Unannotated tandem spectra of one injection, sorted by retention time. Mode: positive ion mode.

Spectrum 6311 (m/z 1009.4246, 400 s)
strong (>30%): 1009.4295
medium (5-30%): 131.8608 255.3125 256.0316 283.2826 324.1464 330.0763 367.8539 369.0949 383.3289 385.3898 394.4531 399.0159 498.3848 499.8542 537.4191 551.6881 560.7598 563.4320 591.4601 686.3069 774.4274

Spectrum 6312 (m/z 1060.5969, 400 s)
strong (>30%): 63.0656 118.0341 184.9938 204.1082 219.0553 224.7811 261.9322 285.9641 287.0060 301.1763 302.6879 306.6963 351.0792 364.1222 392.7551 426.0060 451.7799 513.4213 554.0409 1009.2197 1009.4340 1009.9073

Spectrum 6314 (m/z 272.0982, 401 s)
strong (>30%): 70.0678 151.0550 153.0722 169.0643 197.0641
medium (5-30%): 57.0627 60.0544 67.0483 75.0324 78.0967 84.9369 95.0629 98.0638 105.0593 111.9684 112.0918 116.0755 121.0919 128.9973 158.0943 166.0029 175.1278

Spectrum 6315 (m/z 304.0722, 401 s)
strong (>30%): 70.0642 84.0507 113.0625 129.0212 156.0704 157.0147 165.0193 169.0680 175.0311 184.0810 185.0432 211.0282 238.9631 240.0506 241.0249 286.0588
medium (5-30%): 44.0523 46.0673 69.0702 101.0194 112.0814 121.0640

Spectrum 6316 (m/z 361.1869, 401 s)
strong (>30%): 84.0829 88.0422 129.1074 130.0882 147.1152
medium (5-30%): 70.0654 86.0987 100.0499 126.0928 128.0461 157.0992 158.0943 175.1260 198.1269 209.0952 226.1250 227.1109 240.1399 244.1440 245.1288 262.1524 361.1884

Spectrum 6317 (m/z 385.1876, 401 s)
strong (>30%): 70.0666 116.0725 136.0669 155.0871 270.1170
medium (5-30%): 88.0237 127.0890 134.0319 196.0750 198.1348 213.0993 231.1057 288.1353
weak (<5%): 97.0325 101.0759 129.1026 129.9199 145.0683 171.0767 173.0603 185.0948 298.1228

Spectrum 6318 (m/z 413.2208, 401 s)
strong (>30%): 70.0666 116.0755 155.0905 184.0810 187.1098 227.1066 231.1121 270.1170 413.2180
medium (5-30%): 86.0987 127.0557 130.0561 134.0287 136.0784 154.0631 154.9348 156.0599 198.1348 199.1232 210.1044 211.1528 216.0824

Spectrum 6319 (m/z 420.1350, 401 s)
strong (>30%): 76.0229 162.0289 179.0533 194.0689 233.0669
medium (5-30%): 49.0225 71.0902 81.0375 82.0438 85.1196 91.8661 101.0703 113.0252 116.0180 130.0513 156.1793 164.0873 168.0954 170.0837 171.0271 173.0473 192.0206

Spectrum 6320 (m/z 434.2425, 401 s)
strong (>30%): 147.1203 204.1420 236.0652 290.2096 305.1939 434.2450
medium (5-30%): 69.9372 70.0654 77.9279 78.9910 110.0759 152.0342 156.1003 170.0287 181.0069 195.0020 210.2063 213.0911 215.1125 228.9295 229.2784 255.1460

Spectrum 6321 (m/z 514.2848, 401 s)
strong (>30%): 399.2090 514.2902
medium (5-30%): 41.9804 110.0803 142.0358 153.8434 157.1873 207.0639 247.0181 251.1324 269.1500 272.1835 281.8647 288.2020 310.1388 349.1013 368.0233 375.0038 390.1242 417.2329 434.2333 443.7204

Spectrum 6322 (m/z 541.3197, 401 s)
strong (>30%): 129.1042 213.1281 311.7720 329.1904 426.2549 451.9615 514.2870
medium (5-30%): 62.9707 112.0546 127.0415 128.9015 183.0528 184.9515 200.1518 221.2194 233.1227 234.7412 265.9983 311.1866 332.0781 334.7211 341.2215

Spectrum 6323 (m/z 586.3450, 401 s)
strong (>30%): 586.3503
medium (5-30%): 84.8838 126.9211 155.0433 169.0954 213.1342 262.9928 273.2488 292.1497 308.1053 346.4150 369.1970 374.0763 383.0889 383.6503 386.2422 440.2222 487.5784 491.0259 512.3098 524.0954 541.2141

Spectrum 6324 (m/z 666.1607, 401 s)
strong (>30%): 514.0862 535.0914 649.1443
medium (5-30%): 81.0982 111.0542 136.0734 147.8850 171.1190 201.0674 204.0717 232.0938 241.0925 250.1068 267.9870 284.0325 302.0618 308.0954 320.0649 348.0832 400.0490 430.0702 496.0525

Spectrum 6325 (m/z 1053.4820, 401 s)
strong (>30%): 1053.4775
medium (5-30%): 762.3537
weak (<5%): 87.0074 97.8607 147.1152 183.9532 192.7984 218.9073 228.7828 230.1155 250.7940 266.7139 426.0344 441.9518 514.0799 522.4687 543.8623 606.8703 649.1408 664.7810 666.4017 1050.2004

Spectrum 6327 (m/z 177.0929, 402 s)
strong (>30%): 70.0678 71.0701 85.0419
medium (5-30%): 42.9678 46.9221 51.0645 51.9004 53.0231 55.0051 56.0555 74.0097 84.0417 98.0680 113.0761 114.0841 117.0603 129.0740 131.0373 132.0867 134.1020 136.1211 170.0013

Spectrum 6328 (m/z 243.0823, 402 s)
strong (>30%): 69.0609 70.0655 71.0689 86.0466 100.9729 101.0788 107.0668 113.0507 119.0408 122.0775 124.0826 127.0938 135.0786 145.0989 151.0326 152.1019 163.0772 164.1774 165.0953 165.8890 173.7896 181.0732

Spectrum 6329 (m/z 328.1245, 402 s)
strong (>30%): 70.0690 79.0535 98.9873 110.0745 152.0672 156.0741 185.0969 191.0502 199.0797 209.0567 231.1101 235.0774 239.0741 261.8182 266.0924 283.1002
medium (5-30%): 57.0734 114.0405 126.0597 138.0578 141.8651 142.0476

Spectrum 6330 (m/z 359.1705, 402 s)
strong (>30%): 70.0655 88.0805
medium (5-30%): 58.0650 84.0830 116.0741 127.0938 129.1059 130.0498 134.0515 140.9944 141.1095 148.0663 152.0793 155.0819 156.0811 158.0944 175.1224 227.1004 230.1220 244.1815 255.1596 329.2314

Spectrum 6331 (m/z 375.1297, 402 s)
strong (>30%): 110.0376 128.0494
medium (5-30%): 57.0341 70.0655 97.0325 130.1091 152.0481 158.0944 180.0477 185.1026 197.0741 224.0714 225.0739 243.0825 278.1118 306.8167 353.8784

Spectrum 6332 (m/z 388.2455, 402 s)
strong (>30%): 111.0483 129.0580 184.0830 185.0797
medium (5-30%): 46.0635 58.0511 70.0690 71.0867 84.0456 86.0988 87.8722 101.0633 110.0332 125.0063 128.0478 134.0043 136.0702 140.1446 141.0711 147.0727 360.0571 388.2419

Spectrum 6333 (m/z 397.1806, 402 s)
strong (>30%): 100.0781
medium (5-30%): 120.0472 121.0487 136.0637 250.1024
weak (<5%): 72.0462

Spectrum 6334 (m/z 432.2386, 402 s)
strong (>30%): 120.0488 129.1059 240.1073 432.2415
medium (5-30%): 70.0713 84.9227 89.0632 100.0711 101.0746 116.0726 117.0375 130.1123 133.0867 139.0636 175.1279 186.1308 187.1465 269.1410 281.1646 380.1680 392.7771 400.3079

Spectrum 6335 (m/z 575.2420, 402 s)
strong (>30%): 575.2384
medium (5-30%): 355.1803 372.1356 407.2379 432.2357
weak (<5%): 70.0666 146.8512 213.1302 222.1067 235.1140 242.1259 249.1388 254.8566 309.1177 315.0314 328.1486 347.1009 354.9817 366.1548 374.1907 399.1952 403.0598

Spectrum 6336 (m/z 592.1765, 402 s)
strong (>30%): 157.0711 184.0944 213.0974 436.0981 575.2350 592.1809
medium (5-30%): 103.0480 126.0534 177.0039 185.0433 229.1168 246.9299 258.0660 285.0947 318.2473 330.1833 342.9294 343.3303 361.0498 362.1000 364.4142 367.3552

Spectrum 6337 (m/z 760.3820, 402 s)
strong (>30%): 760.3765
medium (5-30%): 40.0615 113.1508 201.1293 247.1176 258.1179 281.0632 319.3564 321.9939 330.0862 332.1602 343.0439 345.1086 348.0152 356.0814 411.2152 412.9955 416.0513 429.2227 430.1229 431.0940 592.1809

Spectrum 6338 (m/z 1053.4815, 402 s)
strong (>30%): 1053.4781
weak (<5%): 116.1377 166.7952 209.0913 256.1978 264.1497 268.3277 277.7041 333.0855 351.6558 385.9028 427.8757 429.2402 455.0983 478.0368 481.7003 486.8714 536.2009 567.3178 760.3610 762.3735 1050.2192

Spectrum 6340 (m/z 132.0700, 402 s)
strong (>30%): 44.0524 62.9305 68.0521 86.0649
medium (5-30%): 41.0433 42.0360 43.0572 45.0353 48.0152 52.0209 54.0638 55.0583 56.0534 57.0235 58.0661 64.0425 65.9185 67.0587 69.0703 84.8670 90.0660 132.0721

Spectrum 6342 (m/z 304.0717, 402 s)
strong (>30%): 70.0666
medium (5-30%): 86.0623
weak (<5%): 68.0532 129.0149 132.0689 175.0257 211.0202

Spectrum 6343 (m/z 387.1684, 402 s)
strong (>30%): 184.0773
medium (5-30%): 86.0988
weak (<5%): 70.0666 136.0620 259.0535 314.2859

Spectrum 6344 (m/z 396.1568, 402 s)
strong (>30%): 120.0472
medium (5-30%): 184.0849 259.1010
weak (<5%): 130.0562 214.0792

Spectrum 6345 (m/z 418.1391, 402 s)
strong (>30%): 120.0503 197.1076 271.0742 289.0928 418.1436
medium (5-30%): 56.9874 74.9679 76.0425 85.0821 115.0844 130.0514 145.0853 152.0343 170.0398 172.1114 173.0179 188.8557 192.0694 213.0687 231.0994 299.1089 312.0625

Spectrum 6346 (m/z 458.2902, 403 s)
strong (>30%): 458.2848
medium (5-30%): 129.1059 157.1187 197.1076 226.1251 244.1793 308.1424 335.2306 343.1949 346.0569 353.2336 361.1913 371.2604 399.2542 418.1436 440.2696 441.2728
weak (<5%): 43.9070 70.0725 72.0879 84.0830 112.0889

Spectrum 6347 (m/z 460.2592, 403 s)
strong (>30%): 129.1075 460.2605
medium (5-30%): 84.0855 116.0756 132.0737 153.1018 158.1032 171.0823 175.1335 198.1290 213.1015 216.1404 244.1749 273.1258 296.1050 309.1671 313.1857 327.1793 345.1816 355.9859 442.2121 458.2878

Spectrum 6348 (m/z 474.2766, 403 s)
strong (>30%): 129.1059 344.0807 345.0824
medium (5-30%): 74.0617 82.0388 84.0830 184.0753 185.0816 230.1646 246.0363 247.0403 264.1086 265.1190 323.1802 341.2087 377.2171 474.2740
weak (<5%): 81.0337 213.0933 244.1771 345.2313 460.2666

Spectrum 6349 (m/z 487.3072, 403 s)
strong (>30%): 70.0690 86.0988 129.1091 183.1613 184.0849 185.0739 226.1674 227.1131 230.1646 241.0905 243.0584 244.1727 257.9599 264.1131 265.1053 295.1071 343.2444 344.0728 345.0798 372.1790 374.1662 474.2862

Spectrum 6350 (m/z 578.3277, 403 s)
strong (>30%): 126.0566 189.1300 286.1778 375.2462
medium (5-30%): 72.0795 86.1014 99.1006 123.0577 144.0681 156.8123 159.1245 175.0926 181.0278 186.0829 187.1118 191.0521 204.0919 219.2777 229.1232 241.1668 348.0912 489.2744

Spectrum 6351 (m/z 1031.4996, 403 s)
strong (>30%): 578.3266 1031.5072
medium (5-30%): 366.1628 375.2326 489.2776 657.2586 740.3813
weak (<5%): 204.0959 292.1162 1013.5004

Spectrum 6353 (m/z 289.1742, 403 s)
strong (>30%): 140.0212 186.0269
medium (5-30%): 47.9460 58.9885 60.0619 70.0336 81.0374 87.0571 88.0777 100.0161 109.0681 110.0714 112.0277 113.0490 114.0028 115.0601 116.0254 130.0576 158.0358 168.0205 196.0846 203.1590

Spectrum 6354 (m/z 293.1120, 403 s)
strong (>30%): 132.0703 160.0669
medium (5-30%): 74.0616 86.0634 88.0407 114.0583
weak (<5%): 102.0573

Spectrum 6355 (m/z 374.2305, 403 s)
strong (>30%): 132.0703 160.0651
medium (5-30%): 86.0621 88.0407 114.0568 136.0667
weak (<5%): 60.0467 74.0640 102.0587

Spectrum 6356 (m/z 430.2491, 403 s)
strong (>30%): 129.1041 186.1324
medium (5-30%): 84.0841 279.1552 297.1695 315.1780 430.2503
weak (<5%): 122.0773 141.1059 226.1627 244.1745 267.1521 301.1901 333.1798 370.0611

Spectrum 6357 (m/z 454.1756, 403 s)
strong (>30%): 69.9630 126.0658 129.1073 135.0359 136.0651 137.0751 138.0707 148.0797 169.0605 176.0830 181.0558 186.1381 211.1198 241.9702 253.1405 256.0826 257.1002 269.9781 274.0924 279.1646 297.1574 430.2416

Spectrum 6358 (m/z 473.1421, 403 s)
strong (>30%): 344.0800
medium (5-30%): 184.0807 246.0381 264.1104

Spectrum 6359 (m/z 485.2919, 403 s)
strong (>30%): 264.1081 344.0800
medium (5-30%): 184.0826 246.0358
weak (<5%): 362.0886

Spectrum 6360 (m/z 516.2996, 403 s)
strong (>30%): 72.0257 101.0716 101.8884 126.0642 129.1121 156.0808 159.1171 168.0405 171.0268 184.0845 186.1266 189.1316 204.0936 266.1057 274.1017 275.1031 286.1892 375.2156 376.9353 401.1934 403.2594 499.2309

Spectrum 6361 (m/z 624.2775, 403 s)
strong (>30%): 41.0027 97.9607 136.0651 143.8840 186.0844 204.0916 205.9227 221.1021 222.1084 229.1249 244.1393 274.1180 286.1844 366.6841 367.4030 369.1452 408.0628 411.7589 415.0135 440.7260 461.1315 490.3062

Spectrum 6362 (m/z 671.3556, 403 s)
strong (>30%): 300.1690 468.2690 671.3586
medium (5-30%): 69.0526 70.0665 75.8979 86.0387 108.0679 126.0595 138.0014 169.1061 181.1352 214.0212 224.1152 248.1323 259.1277 285.1393 289.0732 314.0811 348.0932 349.0956 503.2488

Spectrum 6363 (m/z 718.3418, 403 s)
strong (>30%): 86.0947 103.0279 103.9959 138.0988 229.0909 300.1593 328.1785 345.0870 348.0906 357.2113 362.1367 370.0719 371.0811 383.6856 461.9255 468.2660 468.7801 470.0620 474.2823 503.2677 521.9285 671.3768

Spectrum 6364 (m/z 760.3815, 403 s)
strong (>30%): 429.2278 760.3828
medium (5-30%): 44.0131 70.0665 86.0999 259.2838 281.0533 281.2465 282.0508 309.6832 326.1728 330.9236 332.1519 363.0493 387.0569 411.2087 505.1138 510.0976 529.6497 564.7422 575.8712 602.3220

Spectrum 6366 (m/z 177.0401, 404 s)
strong (>30%): 70.0653 71.0724 85.0456 102.0942 114.0763 134.1050
medium (5-30%): 43.0580 43.9022 44.9325 50.0471 52.0513 58.0307 72.0556 76.0032 86.0673 94.0515 97.0545 113.0744 115.0737 117.0647 132.0800 141.1059

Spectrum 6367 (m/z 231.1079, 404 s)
strong (>30%): 70.0665

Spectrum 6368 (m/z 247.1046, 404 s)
strong (>30%): 136.0667
medium (5-30%): 70.0677 84.0480 148.0660
weak (<5%): 56.0512 85.0313 102.0573 119.0390 149.0732 164.0619

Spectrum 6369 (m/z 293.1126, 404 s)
strong (>30%): 132.0703 160.0669
medium (5-30%): 74.0616 86.0608 88.0421 114.0583
weak (<5%): 60.0456 102.0573

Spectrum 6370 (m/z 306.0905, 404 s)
strong (>30%): 74.0616 130.0527 132.0719 160.0651 177.0372
medium (5-30%): 56.0533 76.0424 84.0467 85.0443 86.0621 92.0169 102.0602 114.0598 129.0690 131.0499 159.0834 169.0641 181.0672 185.0468 186.0269 243.0470
weak (<5%): 104.0733

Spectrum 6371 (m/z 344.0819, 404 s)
strong (>30%): 81.0361 98.9885 184.0807 264.1104
medium (5-30%): 56.0502 60.0859 74.0628 84.0480 85.0391 86.0973 88.0421 89.0604 130.0544 131.0515 166.0697 175.0067 177.0354 181.0672 267.0052 287.1719 299.0428 327.0898

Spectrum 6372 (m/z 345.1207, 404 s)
strong (>30%): 127.0920 173.0989
medium (5-30%): 44.0495 70.0677 84.0454 110.0640 156.0703
weak (<5%): 128.0762 136.0634 155.0851 247.1061

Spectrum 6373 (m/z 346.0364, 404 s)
strong (>30%): 98.9857 99.0906 115.1265 127.0936 173.1007 174.1006 284.0369
medium (5-30%): 58.0671 70.0653 72.0806 128.0921 136.0667 141.1059 171.0103 184.0826 194.0334 196.0491 214.0644 240.0285 242.0249 302.0493 346.0327

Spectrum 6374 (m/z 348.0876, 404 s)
strong (>30%): 136.0667
weak (<5%): 97.0323

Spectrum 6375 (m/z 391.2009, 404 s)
strong (>30%): 136.0667
weak (<5%): 97.0323

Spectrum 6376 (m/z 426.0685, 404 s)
strong (>30%): 136.0667
medium (5-30%): 97.0310

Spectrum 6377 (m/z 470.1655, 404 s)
strong (>30%): 136.0667
medium (5-30%): 97.0310 142.0373 179.0569 208.0679 226.0803 238.0794 256.0916 269.0690 291.0718 386.1257 434.1449
weak (<5%): 81.0349 213.1298 245.0779 271.0506 274.1017 289.0564 452.1461

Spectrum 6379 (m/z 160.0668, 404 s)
strong (>30%): 81.0589 100.0793 114.0388
medium (5-30%): 40.0659 41.9949 44.0541 44.9457 46.0510 46.9961 47.8993 48.9536 53.0517 54.8915 55.9050 56.0522 58.9982 60.0858 68.0508 72.0830 99.0164 101.0630 130.9727

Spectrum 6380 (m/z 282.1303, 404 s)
strong (>30%): 56.0501 74.0628 85.0313 102.0615 120.0685
medium (5-30%): 43.0211 57.0329 61.0308 69.0363 70.0677 73.0299 81.0399 84.0493 87.0493 96.0478 97.0323 98.0636 116.0723 127.0412 144.0745 200.1057 246.1195

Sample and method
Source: Homo sapiens
Instrument: ABI Sciex 6600 TripleTOF
This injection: genotype: wild type; strain: MCF-7; material: breast cancer cells; chromatography: Reversed phase; ACQUITY UPLC BEH Amide (100 x 2.1mm,1.7um)
Dataset: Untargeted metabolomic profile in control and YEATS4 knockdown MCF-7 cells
